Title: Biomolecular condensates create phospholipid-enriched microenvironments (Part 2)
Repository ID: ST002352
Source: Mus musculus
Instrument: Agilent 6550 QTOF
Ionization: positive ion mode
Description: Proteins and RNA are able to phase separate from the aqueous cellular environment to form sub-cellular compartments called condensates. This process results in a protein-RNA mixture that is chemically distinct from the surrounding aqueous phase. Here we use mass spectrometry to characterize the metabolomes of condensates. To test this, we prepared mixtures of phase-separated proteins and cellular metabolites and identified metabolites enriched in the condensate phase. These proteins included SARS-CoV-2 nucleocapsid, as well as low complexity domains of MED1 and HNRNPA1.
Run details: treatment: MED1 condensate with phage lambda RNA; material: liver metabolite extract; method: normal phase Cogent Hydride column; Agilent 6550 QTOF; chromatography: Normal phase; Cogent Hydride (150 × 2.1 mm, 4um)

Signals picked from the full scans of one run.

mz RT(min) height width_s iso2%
279.2 1.58 2.2e4 9 -
268.2 1.58 2.1e4 12 -
318.2 1.58 2.1e4 13 -
324.3 1.58 2.1e4 8 -
274.2 1.58 2.1e4 14 -
267.2 1.58 2.1e4 12 -
165.1 1.58 2.0e4 12 -
273.2 1.58 1.9e4 14 -
141.1 1.58 1.9e4 14 -
288.2 1.58 1.9e4 12 -
185.1 1.58 1.8e4 13 -
273.2 1.58 1.8e4 13 -
151.1 1.58 1.8e4 9 -
309.2 1.58 1.8e4 13 -
399.3 1.58 1.8e4 12 -
397.3 1.58 1.8e4 14 -
403.2 1.58 1.8e4 9 -
409.4 1.58 1.7e4 13 -
323.3 1.58 1.7e4 13 -
318.2 1.58 1.7e4 13 -
115.1 1.58 1.6e4 14 -
278.2 1.58 1.6e4 6 -
737.6 1.58 1.6e4 4 -
232.2 1.58 1.5e4 12 -
288.2 1.58 1.4e4 13 -
335.2 1.58 1.3e4 13 -
295.3 1.58 1.3e4 13 -
291.2 1.58 1.3e4 10 -
101.1 1.58 1.3e4 11 -
169.1 1.58 1.3e4 12 -
441.4 1.58 1.2e4 8 -
153.1 1.58 1.1e4 10 -
113.1 1.58 1.0e4 7 -
272.2 1.58 9.8e3 8 -
381.3 1.60 3.1e4 10 -
300.3 1.60 2.9e4 35 -
328.3 1.60 2.9e4 35 -
300.3 1.60 2.3e4 5 -
363.3 1.60 2.3e4 6 -
119.1 1.60 1.6e4 14 -
99.0 1.60 1.4e4 12 -
304.2 1.60 1.2e4 7 -
355.0 1.61 3.7e4 12 -
347.2 1.61 3.5e4 7 -
419.1 1.63 2.2e4 12 -
264.2 1.63 1.5e4 4 -
396.4 1.63 1.2e4 4 -
418.0 1.63 1.1e4 6 -
197.2 1.65 2.7e4 13 -
419.2 1.65 2.2e4 8 -
579.5 1.65 1.4e4 4 -
240.2 1.66 3.7e4 7 -
437.4 1.66 3.6e4 6 -
281.2 1.66 3.6e4 16 -
483.4 1.66 3.4e4 5 -
268.0 1.66 3.0e4 8 -
179.1 1.66 1.8e4 13 -
418.3 1.66 1.3e4 4 -
595.5 1.66 1.1e4 5 -
331.3 1.68 2.2e4 11 -
151.0 1.68 2.0e4 13 -
419.3 1.70 1.5e4 6 -
502.2 1.71 3.6e4 5 -
538.3 1.71 3.6e4 5 -
628.5 1.71 3.1e4 4 -
861.3 1.73 2.7e4 3 -
385.1 1.76 3.7e4 19 -
118.1 1.83 2.5e4 31 -
203.1 1.83 1.6e4 6 -
100.1 1.85 2.4e4 9 -
142.1 1.85 2.0e4 8 -
129.1 1.85 2.0e4 10 -
644.5 1.86 3.7e4 9 -
329.3 1.86 2.3e4 8 -
730.6 1.88 1.9e4 4 -
343.3 1.90 2.6e4 44 -
315.2 1.91 3.3e4 15 -
145.1 1.91 3.3e4 96 -
329.2 1.93 3.2e4 33 -
371.3 1.95 2.8e4 15 -
304.1 1.95 2.0e4 7 -
200.1 1.96 1.7e4 18 -
357.3 1.98 2.4e4 29 -
655.3 1.98 1.9e4 23 -
270.2 1.98 1.7e4 28 -
169.1 2.00 2.0e4 33 -
239.2 2.00 2.0e4 36 -
179.1 2.00 1.6e4 22 -
314.3 2.01 3.0e4 29 -
416.2 2.01 2.1e4 34 -
232.2 2.01 1.9e4 34 -
270.3 2.01 1.9e4 24 -
316.2 2.03 2.7e4 9 -
385.3 2.03 1.8e4 16 -
267.2 2.03 1.6e4 20 -
318.2 2.04 2.3e4 41 -
202.1 2.04 1.6e4 23 -
411.4 2.04 1.5e4 17 -
369.3 2.06 2.8e4 107 -
383.4 2.06 2.3e4 35 -
229.2 2.06 1.9e4 31 -
281.2 2.06 1.7e4 28 -
381.3 2.06 1.7e4 23 -
360.3 2.08 2.9e4 50 -
273.2 2.08 2.5e4 44 -
259.2 2.08 2.5e4 80 -
273.2 2.08 2.3e4 40 -
301.2 2.08 2.3e4 51 -
788.6 2.08 2.0e4 10 -
367.3 2.08 1.8e4 29 -
397.3 2.08 1.6e4 18 -
308.2 2.09 3.7e4 14 -
301.2 2.09 3.6e4 45 -
272.2 2.09 3.3e4 15 -
325.3 2.09 2.8e4 97 -
260.2 2.09 2.8e4 84 -
300.2 2.09 2.7e4 27 -
243.2 2.09 2.6e4 118 -
225.2 2.09 2.3e4 35 -
287.2 2.09 2.2e4 59 -
353.3 2.09 2.0e4 32 -
153.1 2.09 1.8e4 13 -
291.2 2.09 1.7e4 11 -
384.3 2.09 1.7e4 24 -
173.1 2.09 1.3e4 6 -
314.3 2.11 3.2e4 8 -
287.2 2.11 2.9e4 49 -
371.3 2.11 2.8e4 53 -
328.3 2.11 2.7e4 88 -
316.2 2.11 2.6e4 18 -
276.2 2.11 2.4e4 32 -
215.1 2.11 2.1e4 40 -
185.1 2.11 1.9e4 31 -
571.5 2.11 1.8e4 9 -
165.1 2.11 1.3e4 10 -
332.2 2.13 2.8e4 51 -
111.1 2.13 2.3e4 58 -
356.3 2.13 2.2e4 48 -
267.2 2.13 2.0e4 39 -
416.3 2.13 1.7e4 26 -
639.1 2.13 1.4e4 6 -
279.2 2.13 1.3e4 4 -
329.3 2.14 3.3e4 40 -
343.3 2.14 2.9e4 45 -
286.2 2.14 2.7e4 36 -
357.3 2.14 2.7e4 13 -
237.2 2.14 2.4e4 43 -
400.3 2.14 1.7e4 27 -
200.1 2.14 1.5e4 16 -
315.3 2.16 3.7e4 41 -
274.2 2.16 2.1e4 45 -
766.5 2.16 2.1e4 9 -
398.4 2.16 1.5e4 12 -
342.2 2.18 2.7e4 89 -
137.1 2.18 1.8e4 17 -
397.4 2.18 1.7e4 19 -
330.3 2.19 3.3e4 122 -
311.3 2.19 3.1e4 97 -
634.5 2.19 1.5e4 8 -
414.4 2.19 1.5e4 19 -
114.1 2.21 2.7e4 17 -
302.2 2.21 2.6e4 59 -
156.1 2.21 1.9e4 24 -
430.4 2.21 1.5e4 10 -
399.3 2.21 1.4e4 11 -
357.3 2.23 2.3e4 9 -
177.1 2.23 1.6e4 18 -
198.2 2.23 1.5e4 14 -
146.1 2.23 1.5e4 4 -
185.2 2.24 1.6e4 11 -
860.7 2.26 2.6e4 15 -
242.2 2.26 1.8e4 14 -
113.0 2.28 3.1e4 13 -
129.1 2.29 1.7e4 18 -
300.3 2.31 2.5e4 79 -
385.3 2.33 1.6e4 8 -
272.2 2.34 2.4e4 25 -
249.1 2.34 1.6e4 25 -
202.1 2.36 3.1e4 69 -
678.5 2.38 1.6e4 5 -
216.2 2.39 2.0e4 33 -
122.1 2.41 2.0e4 12 -
185.2 2.42 1.7e4 8 -
659.5 2.46 2.1e4 15 -
832.6 2.46 1.8e4 8 -
902.2 2.48 2.2e4 57 -
111.1 2.51 3.6e4 31 -
136.1 2.52 2.3e4 30 -
153.0 2.56 1.7e4 11 -
538.3 2.57 2.7e4 15 -
475.3 2.57 1.9e4 8 -
86.1 2.66 2.5e4 94 -
904.7 2.66 2.5e4 11 -
402.3 2.67 1.5e4 5 -
351.2 2.69 2.1e4 83 -
316.2 2.69 2.0e4 10 -
198.1 2.69 1.9e4 10 -
315.2 2.71 3.4e4 12 -
287.2 2.71 2.7e4 38 -
169.1 2.71 2.1e4 23 -
